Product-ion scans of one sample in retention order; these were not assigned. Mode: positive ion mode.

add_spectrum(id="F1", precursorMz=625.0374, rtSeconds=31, MZ=np.array([393.969, 455.986, 477.989, 540.004, 541.008, 558.017, 622.028, 623.032]), h=np.array([4, 4, 7, 17, 5, 5, 100, 34]))

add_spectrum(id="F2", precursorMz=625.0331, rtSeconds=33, MZ=np.array([393.969, 475.995, 477.988, 540.005, 558.016, 622.029, 623.032]), h=np.array([4, 4, 6, 15, 6, 100, 31]))

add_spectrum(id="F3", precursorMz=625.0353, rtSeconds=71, MZ=np.array([393.971, 475.992, 477.990, 540.005, 541.008, 558.015, 622.029, 623.032]), h=np.array([4, 4, 6, 17, 4, 5, 100, 34]))

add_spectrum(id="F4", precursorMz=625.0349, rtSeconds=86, MZ=np.array([455.988, 477.990, 540.006, 558.015, 622.029, 623.032]), h=np.array([4, 7, 17, 6, 100, 32]))

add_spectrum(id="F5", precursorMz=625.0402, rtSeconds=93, MZ=np.array([393.968, 475.989, 477.988, 540.003, 541.007, 558.016, 622.026, 623.031]), h=np.array([5, 4, 6, 15, 4, 5, 100, 33]))

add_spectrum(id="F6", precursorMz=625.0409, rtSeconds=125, MZ=np.array([393.971, 475.993, 477.991, 540.005, 541.008, 558.016, 622.028, 623.032]), h=np.array([4, 5, 6, 16, 4, 5, 100, 36]))

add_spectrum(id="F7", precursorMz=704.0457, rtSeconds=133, MZ=np.array([602.018, 644.011, 645.014, 646.033]), h=np.array([11, 100, 19, 6]))

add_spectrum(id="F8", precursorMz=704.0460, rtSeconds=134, MZ=np.array([602.017, 643.957, 644.011, 645.023, 646.023]), h=np.array([8, 12, 100, 19, 5]))

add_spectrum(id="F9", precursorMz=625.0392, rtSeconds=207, MZ=np.array([393.971, 475.992, 477.989, 540.006, 558.014, 622.029, 623.032]), h=np.array([6, 4, 7, 16, 5, 100, 34]))

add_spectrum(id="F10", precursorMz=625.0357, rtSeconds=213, MZ=np.array([393.970, 477.988, 540.006, 541.013, 558.017, 622.029, 623.032]), h=np.array([5, 7, 17, 5, 6, 100, 34]))

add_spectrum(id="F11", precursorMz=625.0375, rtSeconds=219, MZ=np.array([393.969, 477.991, 540.007, 541.008, 558.019, 622.030, 623.032]), h=np.array([5, 6, 14, 4, 6, 100, 32]))

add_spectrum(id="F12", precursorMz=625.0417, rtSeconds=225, MZ=np.array([455.989, 477.987, 540.006, 541.010, 558.017, 622.029, 623.032]), h=np.array([4, 6, 14, 5, 6, 100, 34]))

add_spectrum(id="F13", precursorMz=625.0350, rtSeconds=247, MZ=np.array([393.971, 477.989, 540.005, 541.007, 558.015, 622.029, 623.032]), h=np.array([4, 7, 17, 4, 6, 100, 31]))

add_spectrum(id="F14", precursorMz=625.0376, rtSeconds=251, MZ=np.array([393.974, 477.989, 540.006, 541.008, 558.014, 622.029, 623.032]), h=np.array([5, 5, 15, 5, 5, 100, 35]))

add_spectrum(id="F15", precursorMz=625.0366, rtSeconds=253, MZ=np.array([393.970, 475.993, 477.990, 540.008, 541.010, 558.015, 622.029, 623.032]), h=np.array([5, 5, 7, 15, 4, 6, 100, 31]))

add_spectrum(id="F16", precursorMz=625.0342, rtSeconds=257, MZ=np.array([393.968, 455.988, 477.990, 540.006, 558.019, 622.029, 623.034]), h=np.array([5, 4, 8, 18, 5, 100, 35]))

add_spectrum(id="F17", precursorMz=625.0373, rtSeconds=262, MZ=np.array([393.970, 475.996, 477.989, 540.005, 558.019, 622.030, 623.032]), h=np.array([4, 5, 7, 17, 4, 100, 30]))

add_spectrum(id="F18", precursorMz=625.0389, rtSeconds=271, MZ=np.array([475.993, 477.989, 540.006, 541.011, 558.016, 622.029, 623.032]), h=np.array([4, 6, 15, 4, 6, 100, 36]))

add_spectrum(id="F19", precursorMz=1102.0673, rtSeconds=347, MZ=np.array([120.079, 129.102, 130.047, 136.075, 147.075, 173.127, 201.124, 216.096, 229.117, 230.109, 234.126, 248.124, 262.111, 270.144, 398.200, 416.215, 417.214, 422.212, 440.218, 444.227, 556.279, 702.348]), h=np.array([43, 12, 13, 39, 31, 11, 11, 12, 9, 10, 9, 43, 8, 13, 13, 100, 29, 9, 15, 8, 9, 14]))

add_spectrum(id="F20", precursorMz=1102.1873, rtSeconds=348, MZ=np.array([120.079, 129.103, 130.050, 136.074, 147.074, 169.094, 173.130, 230.114, 248.125, 251.103, 270.145, 276.133, 297.150, 398.172, 398.199, 411.228, 416.213, 417.220, 440.213, 455.226, 684.337, 702.356]), h=np.array([31, 18, 11, 38, 19, 11, 10, 19, 41, 10, 16, 8, 11, 12, 14, 9, 100, 16, 28, 9, 8, 7]))

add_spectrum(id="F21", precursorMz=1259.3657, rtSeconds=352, MZ=np.array([120.080, 129.098, 136.074, 147.073, 169.098, 187.104, 213.085, 230.115, 234.123, 247.997, 248.124, 269.121, 270.145, 283.147, 288.156, 398.201, 416.212, 417.219, 440.213, 441.219, 444.224, 544.290]), h=np.array([21, 11, 12, 11, 21, 7, 8, 9, 7, 10, 29, 8, 23, 9, 8, 24, 100, 21, 27, 8, 8, 8]))

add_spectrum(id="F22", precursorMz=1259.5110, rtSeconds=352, MZ=np.array([120.079, 129.103, 136.071, 147.076, 169.098, 202.117, 212.101, 229.116, 230.111, 248.123, 270.142, 283.143, 376.185, 398.175, 398.207, 399.196, 416.214, 417.221, 440.206, 544.267, 556.275, 702.338]), h=np.array([18, 20, 16, 23, 11, 11, 13, 7, 9, 30, 14, 7, 7, 10, 10, 8, 100, 14, 11, 14, 8, 11]))

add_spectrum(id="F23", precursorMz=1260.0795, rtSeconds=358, MZ=np.array([120.079, 129.103, 136.077, 147.076, 229.117, 230.114, 231.094, 248.123, 249.116, 251.102, 262.123, 270.148, 288.154, 365.185, 379.156, 398.204, 416.215, 417.214, 422.206, 440.213, 544.270, 944.480]), h=np.array([18, 7, 13, 17, 9, 10, 10, 42, 8, 7, 9, 13, 9, 8, 8, 15, 100, 14, 7, 22, 7, 8]))

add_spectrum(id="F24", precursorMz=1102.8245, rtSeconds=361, MZ=np.array([120.080, 129.102, 130.049, 136.074, 147.077, 173.128, 185.166, 201.123, 216.095, 230.114, 248.123, 270.147, 288.154, 311.134, 376.181, 398.169, 398.206, 416.213, 417.214, 440.215, 526.260, 702.343]), h=np.array([23, 19, 10, 30, 30, 9, 9, 9, 13, 13, 52, 13, 18, 9, 9, 9, 16, 100, 14, 27, 13, 13]))

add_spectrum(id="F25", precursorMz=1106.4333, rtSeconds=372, MZ=np.array([120.080, 121.083, 129.102, 136.075, 137.079, 147.073, 169.095, 230.113, 248.123, 270.135, 288.155, 379.167, 398.194, 399.210, 416.215, 417.214, 422.204, 440.215, 511.258, 527.241, 815.435, 944.471]), h=np.array([41, 13, 12, 40, 12, 16, 13, 10, 34, 11, 20, 11, 19, 17, 100, 16, 16, 23, 12, 12, 10, 11]))

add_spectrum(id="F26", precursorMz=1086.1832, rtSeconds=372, MZ=np.array([120.080, 129.098, 136.075, 147.074, 169.093, 173.126, 229.119, 230.111, 248.125, 270.144, 288.156, 289.154, 311.139, 379.160, 398.172, 398.202, 400.217, 416.214, 417.217, 440.207, 511.252, 574.285]), h=np.array([59, 13, 66, 29, 21, 15, 13, 23, 33, 22, 100, 15, 14, 14, 17, 34, 14, 65, 18, 32, 18, 14]))

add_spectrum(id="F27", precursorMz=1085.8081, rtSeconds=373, MZ=np.array([120.079, 129.101, 136.075, 147.075, 169.097, 191.102, 201.119, 216.096, 219.144, 229.115, 247.140, 248.122, 270.142, 276.129, 283.144, 288.155, 398.204, 416.214, 417.214, 440.216, 568.306, 702.338]), h=np.array([56, 17, 78, 15, 21, 16, 19, 18, 18, 18, 14, 22, 25, 12, 14, 100, 23, 44, 12, 12, 12, 16]))

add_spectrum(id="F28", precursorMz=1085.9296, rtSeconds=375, MZ=np.array([120.081, 129.101, 136.074, 141.102, 147.076, 169.097, 201.122, 212.103, 216.095, 219.147, 230.111, 247.142, 248.123, 276.138, 288.153, 289.155, 359.172, 398.181, 398.206, 416.211, 417.214, 440.209]), h=np.array([63, 30, 58, 13, 18, 23, 21, 14, 14, 13, 12, 12, 35, 13, 65, 15, 13, 18, 19, 100, 16, 20]))

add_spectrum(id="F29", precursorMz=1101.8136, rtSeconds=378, MZ=np.array([120.080, 129.102, 130.048, 136.075, 147.076, 169.096, 201.123, 216.095, 229.119, 230.110, 248.123, 270.144, 276.135, 377.189, 381.176, 398.204, 416.210, 417.215, 422.195, 440.206, 539.244, 544.279]), h=np.array([36, 10, 9, 47, 48, 19, 11, 19, 12, 15, 54, 19, 12, 9, 10, 15, 100, 26, 12, 28, 11, 10]))

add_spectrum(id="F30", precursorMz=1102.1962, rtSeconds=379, MZ=np.array([120.080, 129.102, 130.049, 136.074, 147.078, 169.094, 229.115, 230.113, 231.106, 248.123, 270.142, 276.133, 283.144, 288.149, 311.145, 376.186, 379.159, 398.204, 416.214, 417.213, 440.213, 702.343]), h=np.array([36, 22, 14, 49, 28, 13, 10, 12, 9, 59, 22, 10, 9, 13, 9, 9, 10, 19, 100, 21, 16, 13]))

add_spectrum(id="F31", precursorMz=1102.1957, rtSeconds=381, MZ=np.array([120.081, 130.050, 136.074, 137.077, 147.076, 169.096, 201.123, 216.093, 229.116, 230.109, 247.142, 248.123, 270.143, 379.154, 398.165, 416.213, 417.220, 440.210, 544.259, 556.276, 685.333, 702.344]), h=np.array([39, 16, 45, 14, 40, 24, 15, 11, 9, 10, 8, 61, 35, 11, 13, 100, 25, 25, 8, 8, 9, 16]))

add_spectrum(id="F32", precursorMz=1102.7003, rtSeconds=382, MZ=np.array([120.079, 130.052, 136.074, 147.077, 169.096, 201.127, 216.092, 223.110, 230.110, 247.148, 248.125, 269.130, 270.150, 288.145, 377.180, 379.159, 398.204, 416.217, 417.219, 440.212, 626.294, 645.313]), h=np.array([47, 16, 59, 31, 17, 12, 13, 12, 18, 11, 53, 12, 26, 13, 13, 11, 26, 100, 16, 18, 11, 11]))

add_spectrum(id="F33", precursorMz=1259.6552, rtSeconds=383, MZ=np.array([120.080, 129.104, 130.046, 136.074, 173.128, 216.099, 230.113, 247.141, 248.121, 270.145, 271.168, 382.179, 398.173, 398.206, 416.212, 417.214, 422.205, 440.213, 526.272, 544.268, 626.275, 944.460]), h=np.array([7, 16, 7, 19, 8, 10, 8, 7, 16, 16, 6, 7, 8, 11, 100, 22, 8, 18, 7, 13, 7, 7]))

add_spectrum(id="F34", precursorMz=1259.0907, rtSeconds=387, MZ=np.array([120.079, 129.100, 136.074, 141.063, 147.074, 169.098, 175.032, 216.099, 219.147, 248.126, 251.104, 270.141, 297.158, 311.169, 398.204, 416.212, 417.182, 417.217, 440.216, 544.280, 702.346, 703.354]), h=np.array([22, 15, 24, 7, 23, 13, 7, 7, 7, 29, 8, 15, 10, 8, 22, 100, 9, 17, 27, 9, 15, 8]))

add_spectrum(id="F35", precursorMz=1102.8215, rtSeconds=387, MZ=np.array([120.079, 129.102, 130.051, 136.075, 147.073, 169.096, 216.098, 229.118, 230.112, 231.097, 242.159, 248.121, 249.131, 270.150, 283.141, 288.153, 398.172, 398.203, 416.215, 417.216, 440.213, 702.340]), h=np.array([46, 12, 16, 76, 27, 13, 16, 19, 11, 13, 12, 75, 20, 17, 12, 14, 14, 30, 100, 22, 39, 12]))

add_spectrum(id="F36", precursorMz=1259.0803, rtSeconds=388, MZ=np.array([129.104, 136.074, 137.081, 147.078, 169.092, 184.069, 230.114, 248.127, 252.133, 270.145, 287.132, 288.153, 368.354, 376.183, 381.181, 398.169, 400.215, 416.212, 417.217, 440.213, 526.281, 544.271]), h=np.array([11, 16, 8, 10, 7, 7, 10, 28, 9, 16, 9, 10, 8, 7, 9, 12, 11, 100, 23, 20, 7, 9]))

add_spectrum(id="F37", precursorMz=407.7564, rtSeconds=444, MZ=np.array([86.094, 124.998, 163.017, 169.013, 179.000, 184.072, 189.006, 262.250, 263.256, 264.264, 265.268, 333.143, 334.160, 335.165]), h=np.array([5, 8, 11, 7, 5, 100, 9, 17, 6, 11, 7, 6, 6, 5]))

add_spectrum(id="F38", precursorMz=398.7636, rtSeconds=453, MZ=np.array([86.098, 98.984, 115.032, 115.960, 124.999, 133.972, 162.940, 163.015, 184.072, 197.050, 216.970, 262.262, 311.307, 313.201, 319.192, 320.189, 331.210, 337.204, 338.209, 339.217, 355.216, 357.229]), h=np.array([5, 7, 5, 9, 20, 12, 7, 32, 37, 5, 11, 7, 7, 8, 28, 12, 20, 100, 24, 13, 15, 10]))

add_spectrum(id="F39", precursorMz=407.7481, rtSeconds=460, MZ=np.array([124.997, 140.982, 154.997, 159.012, 163.017, 164.024, 167.036, 174.994, 184.072, 185.047, 186.983, 189.003, 197.006, 199.010, 262.249, 263.255, 264.268, 265.273, 333.157, 334.166, 335.158, 337.166]), h=np.array([22, 5, 8, 6, 13, 6, 5, 10, 100, 8, 6, 12, 6, 6, 12, 10, 19, 6, 5, 11, 11, 6]))

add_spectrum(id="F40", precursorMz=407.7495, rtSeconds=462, MZ=np.array([86.084, 86.095, 91.053, 124.998, 128.982, 131.002, 153.020, 157.013, 163.014, 174.988, 176.986, 181.025, 183.039, 184.072, 185.009, 189.005, 191.012, 262.251, 264.264, 333.158, 352.169, 353.171]), h=np.array([5, 5, 5, 13, 5, 6, 7, 5, 26, 6, 6, 7, 6, 100, 10, 13, 5, 23, 15, 4, 4, 5]))

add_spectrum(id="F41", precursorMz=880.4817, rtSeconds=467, MZ=np.array([104.097, 184.072, 185.078, 283.997, 293.982, 303.982, 305.978, 306.977, 353.268, 478.321, 502.336, 880.473]), h=np.array([6, 100, 5, 5, 4, 5, 70, 12, 5, 6, 8, 17]))

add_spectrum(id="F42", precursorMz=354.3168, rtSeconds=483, MZ=np.array([82.063, 86.096, 98.984, 125.000, 184.073, 185.073, 264.268, 265.270]), h=np.array([4, 5, 6, 18, 100, 5, 51, 8]))

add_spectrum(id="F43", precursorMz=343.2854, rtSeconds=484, MZ=np.array([86.096, 125.003, 184.072, 185.076, 264.226, 264.269, 265.271]), h=np.array([12, 11, 100, 9, 5, 65, 12]))

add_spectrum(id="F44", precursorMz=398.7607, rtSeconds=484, MZ=np.array([86.097, 115.960, 116.971, 125.000, 133.971, 137.000, 163.012, 181.025, 184.071, 185.074, 222.042, 247.930, 258.002, 262.255, 264.060, 264.271, 313.202, 319.138, 319.191, 337.202, 338.210, 357.233]), h=np.array([11, 9, 8, 13, 6, 6, 16, 12, 100, 7, 7, 6, 9, 9, 5, 7, 5, 6, 21, 53, 20, 8]))

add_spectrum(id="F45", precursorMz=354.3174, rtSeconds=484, MZ=np.array([124.999, 184.072, 185.077, 264.266, 265.269]), h=np.array([19, 100, 10, 56, 15]))

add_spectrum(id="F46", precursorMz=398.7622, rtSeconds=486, MZ=np.array([116.971, 125.000, 133.972, 148.963, 163.016, 179.017, 181.021, 184.071, 216.982, 248.056, 257.999, 264.270, 265.266, 272.982, 273.981, 318.155, 319.193, 331.216, 337.171, 337.204, 338.205, 355.214]), h=np.array([6, 11, 5, 7, 11, 6, 6, 100, 8, 7, 9, 17, 6, 10, 6, 6, 18, 12, 9, 64, 17, 7]))

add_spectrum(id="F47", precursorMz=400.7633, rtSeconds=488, MZ=np.array([115.966, 124.996, 163.015, 184.072, 258.040, 264.264, 265.275, 273.013, 319.188, 337.159, 337.205, 338.210, 339.216]), h=np.array([6, 15, 9, 100, 4, 10, 5, 5, 7, 4, 23, 5, 6]))

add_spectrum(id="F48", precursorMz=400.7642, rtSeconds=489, MZ=np.array([86.098, 124.998, 163.013, 184.072, 185.076, 255.997, 264.266, 273.017, 274.002, 319.196, 331.216, 337.201, 339.212]), h=np.array([6, 13, 6, 100, 8, 5, 9, 6, 5, 10, 7, 31, 5]))

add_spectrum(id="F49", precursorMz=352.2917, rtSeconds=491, MZ=np.array([124.998, 184.073, 185.076, 264.266, 265.270]), h=np.array([15, 100, 8, 46, 14]))

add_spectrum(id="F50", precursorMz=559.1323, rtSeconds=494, MZ=np.array([223.064, 224.056, 225.041, 226.040, 227.039, 283.043, 285.011, 286.011, 287.006, 288.010, 299.062, 300.060, 301.060, 302.062, 303.021, 303.055, 305.019, 355.068, 356.069, 357.068, 358.065, 559.130]), h=np.array([11, 11, 16, 4, 12, 5, 8, 2, 10, 4, 8, 9, 14, 5, 2, 2, 3, 9, 3, 12, 5, 100]))

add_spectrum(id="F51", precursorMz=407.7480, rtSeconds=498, MZ=np.array([86.098, 124.997, 130.997, 145.015, 153.016, 161.009, 163.013, 169.013, 171.003, 172.988, 174.987, 181.031, 184.072, 185.013, 189.005, 191.003, 201.003, 203.017, 262.249, 263.254, 264.269, 334.172]), h=np.array([12, 29, 10, 6, 6, 7, 20, 6, 10, 8, 6, 7, 100, 10, 21, 11, 6, 8, 21, 9, 8, 12]))

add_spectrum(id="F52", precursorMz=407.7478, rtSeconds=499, MZ=np.array([95.085, 102.090, 109.099, 116.982, 124.999, 140.985, 154.998, 161.013, 163.013, 174.989, 184.072, 185.001, 185.079, 189.004, 191.001, 195.070, 203.021, 209.010, 258.000, 262.253, 264.267, 335.171]), h=np.array([11, 8, 10, 6, 30, 7, 7, 7, 21, 10, 100, 7, 6, 19, 7, 6, 6, 7, 10, 19, 29, 8]))

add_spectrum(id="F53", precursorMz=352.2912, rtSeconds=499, MZ=np.array([124.998, 184.073, 185.076, 256.261, 262.253, 264.268, 265.268]), h=np.array([14, 100, 9, 5, 7, 48, 11]))

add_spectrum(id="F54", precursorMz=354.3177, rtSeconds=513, MZ=np.array([86.097, 98.985, 101.042, 125.000, 184.071, 185.076, 236.233, 262.255, 263.254, 264.268, 265.272]), h=np.array([13, 7, 6, 14, 100, 8, 4, 8, 6, 67, 13]))

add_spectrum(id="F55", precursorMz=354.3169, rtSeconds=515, MZ=np.array([124.998, 184.073, 185.076, 236.230, 264.268, 265.264]), h=np.array([18, 100, 11, 4, 55, 8]))

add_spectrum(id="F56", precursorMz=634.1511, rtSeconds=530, MZ=np.array([184.071, 223.062, 225.050, 268.991, 287.006, 288.001, 289.002, 301.066, 302.053, 356.067, 357.073, 358.073, 362.026, 363.019, 634.151]), h=np.array([15, 16, 10, 10, 9, 11, 11, 10, 11, 10, 26, 18, 13, 11, 100]))

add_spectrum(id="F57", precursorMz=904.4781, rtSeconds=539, MZ=np.array([104.105, 184.073, 185.078, 283.999, 303.986, 305.979, 306.982, 478.327, 904.482]), h=np.array([9, 100, 6, 10, 8, 78, 12, 5, 14]))

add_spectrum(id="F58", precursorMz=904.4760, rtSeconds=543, MZ=np.array([184.072, 185.074, 186.080, 283.994, 305.979, 306.976, 904.479]), h=np.array([100, 6, 5, 11, 55, 5, 11]))

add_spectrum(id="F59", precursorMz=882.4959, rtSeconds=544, MZ=np.array([184.072, 185.077, 267.999, 283.021, 283.996, 284.997, 303.991, 305.979, 306.989, 882.496]), h=np.array([100, 13, 9, 8, 18, 4, 5, 51, 6, 5]))

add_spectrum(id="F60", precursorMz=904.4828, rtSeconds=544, MZ=np.array([104.107, 184.072, 185.076, 268.004, 283.993, 303.979, 305.935, 305.980, 306.980, 307.980, 325.004, 329.043, 904.482]), h=np.array([7, 100, 16, 8, 10, 6, 8, 70, 10, 5, 5, 4, 10]))

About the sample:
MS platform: maXis
Run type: blank
Dataset: S aureus infection biomarkers
Keywords: GNPS, Metabolomics, plasma, human
